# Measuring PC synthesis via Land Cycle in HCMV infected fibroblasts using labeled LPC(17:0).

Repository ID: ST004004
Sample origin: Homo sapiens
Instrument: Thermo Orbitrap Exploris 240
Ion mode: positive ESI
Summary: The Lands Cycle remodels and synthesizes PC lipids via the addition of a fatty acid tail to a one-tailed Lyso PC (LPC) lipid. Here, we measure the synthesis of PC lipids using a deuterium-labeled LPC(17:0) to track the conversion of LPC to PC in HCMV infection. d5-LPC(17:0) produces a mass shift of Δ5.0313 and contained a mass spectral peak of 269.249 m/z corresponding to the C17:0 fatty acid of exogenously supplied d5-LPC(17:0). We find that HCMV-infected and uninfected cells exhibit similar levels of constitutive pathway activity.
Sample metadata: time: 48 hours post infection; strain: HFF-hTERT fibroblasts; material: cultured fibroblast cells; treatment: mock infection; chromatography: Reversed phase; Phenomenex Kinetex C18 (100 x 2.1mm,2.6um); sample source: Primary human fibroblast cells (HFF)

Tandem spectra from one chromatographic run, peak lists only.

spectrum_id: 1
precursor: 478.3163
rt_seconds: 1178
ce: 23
moz: [69.894,69.909,195.205,221.931]
intensity: [94,94,100,94]

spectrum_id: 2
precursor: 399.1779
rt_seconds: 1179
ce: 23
moz: [116.107,134.117,381.356,399.177]
intensity: [1,1,1,100]

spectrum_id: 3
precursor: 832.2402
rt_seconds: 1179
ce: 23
moz: [133.996,149.044,221.084,239.095,281.051,299.062,355.070,359.028,415.036,422.948,429.089,503.104,521.296,667.027]
intensity: [6,7,17,12,10,33,100,9,15,6,16,8,5,6]

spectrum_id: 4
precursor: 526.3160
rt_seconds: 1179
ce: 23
moz: [107.967,133.086,161.055,327.202,441.225,447.425,492.221]
intensity: [16,12,7,28,100,8,8]

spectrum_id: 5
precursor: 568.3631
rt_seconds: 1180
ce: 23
moz: [180.931,432.045,483.271]
intensity: [17,19,100]

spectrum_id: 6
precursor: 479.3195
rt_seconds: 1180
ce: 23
moz: [57.547,59.500,60.928,66.231,69.052,73.189,105.496,124.924,211.527,246.619]
intensity: [79,81,90,100,72,76,88,74,98,76]

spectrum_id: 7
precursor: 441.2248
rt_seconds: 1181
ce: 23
moz: [441.191,441.225,441.297]
intensity: [4,100,6]

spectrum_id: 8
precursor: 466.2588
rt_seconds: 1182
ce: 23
moz: [57.089,63.897,65.960,107.967,160.824,292.225,381.168,442.271]
intensity: [41,44,50,100,47,55,95,49]

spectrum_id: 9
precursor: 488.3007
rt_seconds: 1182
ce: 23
moz: [58.005,108.860,202.173]
intensity: [81,86,100]

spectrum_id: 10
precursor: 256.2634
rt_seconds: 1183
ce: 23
moz: [256.186,256.263]
intensity: [1,100]

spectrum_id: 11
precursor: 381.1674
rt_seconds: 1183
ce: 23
moz: [380.352,381.167,381.298,381.355]
intensity: [1,100,6,2]

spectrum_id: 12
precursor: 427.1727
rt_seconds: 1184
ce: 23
moz: [60.973,66.047,136.848,341.922,427.173]
intensity: [1,1,1,1,100]
